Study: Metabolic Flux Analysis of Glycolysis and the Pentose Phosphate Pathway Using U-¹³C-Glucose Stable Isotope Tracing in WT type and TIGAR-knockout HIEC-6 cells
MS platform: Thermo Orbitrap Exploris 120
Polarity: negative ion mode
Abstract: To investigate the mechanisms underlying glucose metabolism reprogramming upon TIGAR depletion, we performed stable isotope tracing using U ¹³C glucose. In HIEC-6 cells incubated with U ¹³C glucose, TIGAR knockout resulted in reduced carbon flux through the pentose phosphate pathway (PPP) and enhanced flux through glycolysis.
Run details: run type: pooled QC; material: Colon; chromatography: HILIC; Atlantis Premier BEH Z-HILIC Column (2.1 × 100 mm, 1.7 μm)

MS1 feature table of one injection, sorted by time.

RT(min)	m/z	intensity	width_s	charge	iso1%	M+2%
3.02	290.068	3.7e4	3	-	-	-
3.02	296.006	3.5e4	6	-	-	-
3.02	364.068	3.2e4	4	-	-	-
3.02	333.074	3.1e4	3	-	-	-
3.02	352.066	3.0e4	3	-	-	-
3.02	176.027	3.0e4	5	-	-	-
3.02	270.975	2.3e4	4	-	-	-
3.02	315.141	2.3e4	4	-	-	-
3.03	234.008	1.7e5	6	1	7	16
3.03	188.023	1.3e5	6	1	8	38
3.03	298.130	1.2e5	6	-	-	-
3.03	265.148	9.7e4	7	1	14	-
3.03	273.959	5.9e4	4	-	-	-
3.03	309.172	4.3e4	23	1	20	35
3.03	164.976	3.0e4	5	-	-	-
3.03	224.962	2.6e4	3	-	-	-
3.03	243.945	2.4e4	9	-	-	-
3.03	298.980	2.3e4	4	-	-	-
3.03	353.200	2.3e4	6	-	-	-
3.04	251.021	2.2e5	6	1	9	-
3.04	226.977	7.2e4	5	-	-	-
3.04	269.139	6.1e4	6	1	18	-
3.04	290.971	2.8e4	3	-	-	-
3.04	280.078	2.5e4	6	-	-	-
3.04	214.049	2.5e4	5	-	-	-
3.04	228.974	2.4e4	5	-	-	-
3.05	174.030	8.7e4	6	-	-	-
3.05	375.034	5.7e4	7	-	-	-
3.05	254.148	2.6e4	6	-	-	-
3.05	192.955	2.3e4	6	-	-	-
3.06	294.029	6.4e4	6	-	-	-
3.06	374.036	3.9e4	8	-	-	-
3.06	236.060	2.4e4	3	-	-	-
3.07	170.997	1.6e5	2	-	-	-
3.07	258.056	2.5e4	3	-	-	-
3.07	256.059	8.7e4	3	-	-	-
3.09	215.129	2.7e4	3	-	-	-
3.11	229.930	4.9e4	8	-	-	-
3.11	288.899	3.4e4	8	-	-	-
3.11	218.942	2.6e4	27	-	-	-
3.12	216.854	1.6e5	6	-	-	-
3.12	304.979	1.1e5	20	1	19	13
3.12	217.854	4.3e4	5	-	-	-
3.12	211.920	4.0e4	8	-	-	-
3.12	163.840	1.6e5	14	-	-	-
3.12	165.837	1.5e5	14	-	-	-
3.12	187.885	1.1e5	5	-	-	-
3.12	210.931	9.0e4	6	1	7	56
3.12	189.040	7.6e4	2	-	-	-
3.12	213.926	6.6e4	8	-	-	-
3.12	167.834	5.1e4	13	-	-	-
3.12	238.836	3.7e4	4	-	-	-
3.12	293.932	2.6e4	7	-	-	-
3.13	211.929	2.1e5	8	-	-	-
3.13	154.947	1.9e5	5	-	-	-
3.13	172.958	1.3e5	7	-	-	-
3.13	196.994	7.9e4	3	-	-	-
3.13	189.882	6.8e4	5	-	-	-
3.13	167.939	5.1e4	7	-	-	-
3.13	223.020	5.1e4	22	-	-	-
3.13	316.979	4.1e4	7	-	-	-
3.13	305.023	3.7e4	14	-	-	-
3.13	166.054	3.4e4	3	-	-	-
3.13	162.914	3.2e4	3	-	-	-
3.13	328.045	3.1e4	4	-	-	-
3.13	178.984	2.9e4	2	-	-	-
3.13	314.930	2.8e4	3	-	-	-
3.14	233.867	2.3e4	8	-	-	-
3.15	159.939	2.2e5	32	-	-	-
3.15	192.959	3.2e4	10	-	-	-
3.16	172.830	1.6e5	7	-	-	-
3.16	220.996	2.8e4	9	-	-	-
3.17	155.083	7.5e4	2	-	-	-
3.17	298.997	6.4e4	3	1	15	-
3.17	174.992	6.3e4	15	-	-	-
3.17	234.982	3.5e4	4	-	-	-
3.17	348.074	2.7e4	6	-	-	-
3.17	240.969	5.5e4	54	-	-	-
3.18	372.021	3.1e4	6	-	-	-
3.18	274.000	3.1e4	5	-	-	-
3.19	266.971	2.3e5	5	-	-	-
3.20	229.997	1.9e5	5	-	-	-
3.20	271.941	8.4e4	9	-	-	-
3.20	268.968	7.1e4	5	-	-	-
3.20	256.068	6.9e4	5	1	21	15
3.20	205.953	4.2e4	5	-	-	-
3.20	199.034	3.8e4	4	-	-	-
3.20	373.084	3.6e4	6	1	20	-
3.20	253.915	3.2e4	3	-	-	-
3.20	354.048	2.8e4	5	-	-	-
3.21	269.946	2.4e5	3	-	-	-
3.21	290.018	1.9e5	5	-	-	-
3.21	272.045	1.6e5	5	1	12	-
3.21	230.995	1.5e5	5	-	-	-
3.21	249.920	1.5e5	4	1	9	50
3.21	246.921	1.4e5	4	-	-	-
3.21	285.039	1.3e5	4	-	-	-
3.21	345.059	1.2e5	3	-	-	-
3.21	247.923	1.1e5	4	-	-	-
3.21	321.016	1.0e5	4	-	-	-
3.21	349.032	9.2e4	2	-	-	-
3.21	224.961	9.2e4	5	1	8	27
3.21	231.992	7.9e4	5	-	-	-
3.21	186.007	6.1e4	5	-	-	-
3.21	287.034	5.7e4	3	1	13	16
3.21	329.094	5.5e4	6	-	-	-
3.21	292.013	5.2e4	5	1	16	-
3.21	251.101	4.7e4	3	-	-	-
3.21	304.047	3.3e4	4	-	-	-
3.21	172.015	3.3e4	5	-	-	-
3.22	249.005	1.5e5	5	1	10	-
3.22	373.019	4.0e4	5	-	-	-
3.23	190.986	1.8e5	32	-	-	-
3.23	175.962	9.1e4	32	-	-	-
3.23	174.829	6.1e4	7	-	-	-
3.23	177.958	3.7e4	32	-	-	-
3.24	387.026	2.4e4	4	-	-	-
3.25	156.945	6.3e4	33	-	-	-
3.25	253.050	3.2e4	3	-	-	-
3.25	260.007	3.1e4	11	-	-	-
3.25	270.110	2.8e4	3	-	-	-
3.26	236.977	1.2e5	54	-	-	-
3.26	335.957	1.2e5	5	1	10	30
3.26	388.024	7.1e4	3	1	27	31
3.26	305.974	5.1e4	3	1	23	-
3.26	174.017	2.6e4	2	-	-	-
3.26	393.984	2.5e4	7	-	-	-
3.26	315.930	1.4e5	5	-	-	-
3.26	378.010	1.1e5	7	-	-	-
3.26	291.027	9.6e4	3	-	-	-
3.26	332.982	9.2e4	5	-	-	-
3.26	300.025	9.1e4	7	1	16	-
3.26	273.124	7.7e4	7	1	16	-
3.26	312.931	7.4e4	5	-	-	-
3.26	322.078	6.6e4	5	1	21	-
3.26	251.071	4.9e4	3	-	-	-
3.26	164.039	3.4e4	3	-	-	-
3.26	198.954	2.6e4	4	-	-	-
3.26	288.120	2.6e4	3	-	-	-
3.26	292.080	2.5e4	5	-	-	-
3.26	290.971	2.5e4	5	-	-	-
3.27	297.004	2.1e5	5	-	-	-
3.27	203.087	1.7e5	4	-	-	-
3.27	358.024	1.1e5	5	1	19	16
3.27	182.071	1.1e5	3	-	-	-
3.27	236.953	1.0e5	25	-	-	-
3.27	317.928	8.7e4	5	1	15	39
3.27	272.961	8.5e4	5	-	-	-
3.27	281.018	7.3e4	3	-	-	-
3.27	166.984	6.4e4	5	-	-	-
3.27	272.883	6.2e4	6	-	-	-
3.27	181.064	5.3e4	3	-	-	-
3.27	162.056	5.3e4	3	-	-	-
3.27	278.044	5.1e4	5	-	-	-
3.27	278.034	4.5e4	5	-	-	-
3.27	319.984	4.1e4	4	-	-	-
3.27	217.083	3.8e4	3	-	-	-
3.27	340.926	3.2e4	4	-	-	-
3.27	183.066	3.0e4	3	-	-	-
3.27	171.066	3.0e4	3	-	-	-
3.27	185.911	2.8e4	3	-	-	-
3.27	254.013	2.6e4	4	-	-	-
3.27	262.949	2.4e4	4	-	-	-
3.28	298.002	1.8e5	4	-	-	-
3.28	238.913	1.8e5	6	-	-	-
3.28	176.895	1.3e5	6	-	-	-
3.28	236.002	1.3e5	3	-	-	-
3.28	196.903	1.0e5	9	-	-	-
3.28	316.890	9.4e4	5	1	20	-
3.28	192.911	9.3e4	25	-	-	-
3.28	215.997	7.6e4	3	-	-	-
3.28	201.071	7.4e4	4	-	-	-
3.28	279.992	6.4e4	2	-	-	-
3.28	253.999	5.5e4	4	-	-	-
3.28	315.016	5.3e4	5	1	14	-
3.28	320.023	5.2e4	3	-	-	-
3.28	173.093	5.2e4	3	-	-	-
3.28	334.979	3.5e4	4	-	-	-
3.28	315.894	3.3e4	4	-	-	-
3.28	239.913	3.2e4	6	-	-	-
3.28	199.981	3.0e4	3	-	-	-
3.28	247.987	2.7e4	4	-	-	-
3.28	300.000	2.6e4	4	-	-	-
3.28	192.955	2.3e4	10	-	-	-
3.29	338.056	1.3e5	5	-	-	-
3.29	313.934	1.2e5	5	-	-	-
3.29	231.023	1.2e5	3	-	-	-
3.29	252.018	5.4e4	5	-	-	-
3.29	311.938	4.8e4	5	-	-	-
3.29	349.102	3.6e4	2	-	-	-
3.29	340.011	3.0e4	5	-	-	-
3.29	245.971	2.7e4	3	-	-	-
3.29	343.011	2.7e4	3	-	-	-
3.29	316.933	2.4e4	4	-	-	-
3.30	177.968	5.8e4	4	-	-	-
3.30	229.083	4.7e4	3	-	-	-
3.30	185.056	3.2e4	4	-	-	-
3.30	261.034	2.3e4	2	-	-	-
3.30	274.958	2.3e4	5	-	-	-
3.30	284.051	2.2e5	7	1	12	-
3.30	176.056	9.4e4	3	-	-	-
3.30	362.146	7.5e4	4	1	14	-
3.30	165.019	5.4e4	4	-	-	-
3.30	394.982	4.8e4	7	-	-	-
3.31	379.008	2.2e5	6	1	17	-
3.31	306.993	2.1e5	3	1	14	-
3.31	207.068	1.5e5	3	1	8	11
3.31	285.045	1.4e5	3	-	-	-
3.31	305.997	4.7e4	3	-	-	-
3.31	267.035	4.2e4	4	-	-	-
3.31	206.072	3.5e4	3	-	-	-
3.31	271.963	2.9e4	8	-	-	-
3.31	275.981	2.3e4	7	-	-	-
3.32	163.061	1.2e5	4	1	6	-
3.32	176.960	5.3e4	33	-	-	-
3.32	237.973	4.2e4	32	-	-	-
3.32	354.964	4.0e4	7	-	-	-
3.32	366.055	3.3e4	7	-	-	-
3.32	279.089	2.9e4	3	-	-	-
3.32	211.000	2.8e4	4	-	-	-
3.33	219.045	2.3e5	3	-	-	-
3.33	263.994	7.7e4	3	-	-	-
3.33	244.976	5.7e4	3	-	-	-
3.33	218.052	4.7e4	3	-	-	-
3.33	219.956	2.7e4	5	-	-	-
3.34	238.969	1.3e5	53	-	-	-
3.34	298.011	9.9e4	3	-	-	-
3.34	297.014	7.8e4	3	-	-	-
3.34	192.981	7.7e4	31	-	-	-
3.34	218.958	1.3e5	32	-	-	-
3.34	369.121	1.1e5	4	-	-	-
3.34	317.977	7.3e4	4	-	-	-
3.34	299.006	6.7e4	5	-	-	-
3.34	316.979	4.1e4	4	-	-	-
3.34	223.020	3.7e4	4	-	-	-
3.34	370.923	3.2e4	4	-	-	-
3.35	217.961	6.0e4	32	-	-	-
3.35	174.968	3.7e4	31	-	-	-
3.36	211.929	2.5e5	4	-	-	-
3.36	210.931	1.2e5	4	-	-	-
3.36	213.926	8.2e4	4	-	-	-
3.36	212.927	6.4e4	5	-	-	-
3.36	175.952	4.5e4	1	-	-	-
3.36	261.979	3.4e4	1	-	-	-
3.36	293.932	3.1e4	2	-	-	-
3.37	187.885	1.1e5	2	-	-	-
3.37	177.903	7.9e4	1	-	-	-
3.37	189.882	7.8e4	3	-	-	-
3.37	176.826	7.4e4	2	-	-	-
3.37	192.959	5.7e4	3	-	-	-
3.37	186.887	4.7e4	3	-	-	-
3.37	174.861	2.1e5	1	-	-	-
3.37	283.930	2.1e5	2	-	-	-
3.37	178.859	2.0e5	1	-	-	-
3.37	177.860	1.9e5	2	-	-	-
3.37	320.062	1.9e5	2	-	-	-
3.37	155.911	1.8e5	3	-	-	-
3.37	176.056	1.3e5	2	-	-	-
3.37	166.984	1.3e5	2	-	-	-
3.37	217.854	1.2e5	2	-	-	-
3.37	208.845	8.3e4	1	-	-	-
3.37	277.073	7.2e4	2	-	-	-
3.37	187.041	5.9e4	2	-	-	-
3.37	307.940	5.5e4	2	-	-	-
3.37	237.916	4.6e4	1	-	-	-
3.37	161.842	4.5e4	2	-	-	-
3.37	220.049	4.4e4	5	-	-	-
3.37	245.043	3.8e4	2	-	-	-
3.37	238.072	3.8e4	3	-	-	-
3.37	368.124	3.1e4	5	-	-	-
3.37	335.081	2.8e4	2	-	-	-
3.38	160.038	2.2e5	1	-	-	-
3.38	161.022	2.0e5	1	-	-	-
3.38	250.976	7.6e4	2	-	-	-
3.38	159.043	6.7e4	2	-	-	-
3.38	157.039	6.0e4	3	-	-	-
3.38	184.984	5.3e4	3	-	-	-
3.38	160.026	5.2e4	2	-	-	-
3.38	288.979	4.7e4	2	-	-	-
3.38	231.069	4.3e4	1	-	-	-
3.38	227.074	2.9e4	3	-	-	-
3.39	183.066	1.3e5	10	-	-	-
3.41	223.050	2.0e5	11	-	-	-
3.41	158.847	6.5e4	6	-	-	-
3.44	195.976	3.2e4	8	-	-	-
3.44	162.854	2.3e4	3	-	-	-
3.45	201.802	6.9e4	11	-	-	-
3.45	193.815	3.5e4	4	-	-	-
3.46	160.038	1.4e5	2	-	-	-
3.46	218.103	1.4e5	10	-	-	-
3.46	227.074	4.8e4	3	-	-	-
3.46	328.967	2.6e4	4	-	-	-
3.46	218.167	2.4e4	4	-	-	-
3.46	166.826	7.7e4	5	-	-	-
3.46	187.097	6.0e4	11	-	-	-
3.46	188.002	5.1e4	4	-	-	-
3.46	171.078	4.6e4	11	-	-	-
3.47	163.831	1.1e5	5	-	-	-
3.47	217.066	5.2e4	3	-	-	-
3.47	157.040	5.1e4	4	-	-	-
3.47	193.037	2.3e4	5	-	-	-
3.48	158.082	7.3e4	12	-	-	-
3.48	225.934	4.7e4	4	-	-	-
3.48	223.955	3.4e4	5	-	-	-
3.48	372.129	2.4e4	7	-	-	-
3.48	169.993	2.3e4	4	-	-	-
3.49	174.947	7.1e4	5	-	-	-
3.49	221.958	4.0e4	4	-	-	-
3.49	268.801	3.9e4	4	-	-	-
3.49	181.955	3.2e4	2	-	-	-
3.49	172.958	3.0e4	4	-	-	-
3.49	163.863	2.3e4	4	-	-	-
3.49	209.950	1.3e5	4	-	-	-
3.49	173.057	3.3e4	2	-	-	-
3.50	276.932	9.1e4	7	-	-	-
3.50	293.010	5.4e4	8	-	-	-
3.50	197.958	5.1e4	7	-	-	-
3.50	192.066	4.0e4	8	-	-	-
3.50	165.019	3.4e4	9	-	-	-
3.50	191.019	3.1e4	4	-	-	-
3.50	277.931	3.1e4	5	-	-	-
3.50	219.107	2.9e4	6	-	-	-
3.50	193.979	2.8e4	4	-	-	-
3.50	270.798	2.4e4	4	-	-	-
3.51	198.954	2.2e5	6	-	-	-
3.51	244.094	1.6e5	4	-	-	-
3.51	166.984	9.6e4	5	-	-	-
3.51	173.093	6.2e4	4	-	-	-
3.51	236.917	4.4e4	4	-	-	-
3.51	210.842	4.4e4	4	-	-	-
3.51	208.845	4.4e4	4	-	-	-
3.51	257.925	3.6e4	5	-	-	-
3.51	239.023	3.4e4	4	-	-	-
3.51	211.073	3.2e4	9	-	-	-
3.51	218.080	3.2e4	2	-	-	-
3.51	284.775	3.0e4	4	-	-	-
3.52	179.860	1.1e5	6	-	-	-
3.52	373.125	8.5e4	6	-	-	-
3.52	223.009	8.2e4	6	-	-	-
3.52	308.125	5.6e4	2	-	-	-
3.52	325.026	4.4e4	5	-	-	-
3.52	155.083	3.5e4	3	-	-	-
3.52	156.031	2.8e4	6	-	-	-
3.52	239.077	2.8e4	4	-	-	-
3.52	366.109	2.3e5	9	-	-	-
3.52	282.033	2.1e5	6	-	-	-
3.52	165.830	2.1e5	7	-	-	-
3.52	265.019	2.1e5	7	-	-	-
3.52	318.010	2.1e5	6	-	-	-
3.52	240.051	1.9e5	7	1	14	-
3.52	258.921	1.4e5	3	-	-	-
3.52	156.945	1.4e5	6	-	-	-
3.52	320.062	1.1e5	7	-	-	-
3.52	232.924	9.0e4	4	-	-	-
3.52	205.053	7.2e4	7	-	-	-
3.52	264.023	5.7e4	6	-	-	-
3.52	181.857	5.3e4	6	-	-	-
3.52	170.046	5.1e4	6	-	-	-
3.52	173.082	4.6e4	9	-	-	-
3.52	151.026	4.4e4	9	-	-	-
3.52	277.073	3.9e4	7	-	-	-
3.52	221.012	3.7e4	5	-	-	-
3.52	234.791	3.6e4	6	-	-	-
3.52	289.050	3.6e4	7	-	-	-
3.52	325.077	3.4e4	4	-	-	-
3.52	243.062	3.3e4	4	-	-	-
3.52	303.981	3.3e4	4	-	-	-
3.52	294.179	2.5e4	9	-	-	-
3.53	166.828	1.4e5	5	-	-	-
3.53	182.861	1.2e5	6	-	-	-
3.53	304.978	9.8e4	7	1	26	-
3.53	236.799	6.6e4	6	-	-	-
3.53	232.801	5.7e4	4	-	-	-
3.53	312.908	5.2e4	5	-	-	-
3.53	179.856	5.2e4	4	-	-	-
3.53	275.017	4.4e4	7	-	-	-
3.53	275.935	4.2e4	2	-	-	-
3.53	193.815	3.4e4	4	-	-	-
3.53	222.870	3.3e4	3	-	-	-
3.53	150.890	3.3e4	8	-	-	-
3.53	285.001	2.9e4	3	-	-	-
3.53	265.148	2.8e4	3	-	-	-
3.54	165.828	2.1e5	6	-	-	-
3.54	174.861	2.0e5	6	-	-	-
3.54	201.071	1.7e5	7	1	21	-
3.54	166.826	1.4e5	5	-	-	-
3.54	238.913	1.2e5	6	-	-	-
3.54	342.912	1.2e5	4	-	-	-
3.54	182.857	1.1e5	5	-	-	-
3.54	318.980	9.9e4	10	-	-	-
3.54	340.911	8.9e4	3	-	-	-
3.54	361.007	7.3e4	6	-	-	-
3.54	338.911	5.4e4	5	-	-	-
3.54	184.858	4.7e4	6	-	-	-
3.54	318.720	4.5e4	3	-	-	-
3.54	176.826	4.1e4	6	-	-	-
3.54	237.916	3.9e4	6	-	-	-
3.54	154.916	3.9e4	5	-	-	-
3.54	314.726	3.2e4	3	-	-	-
3.54	159.906	2.9e4	3	-	-	-
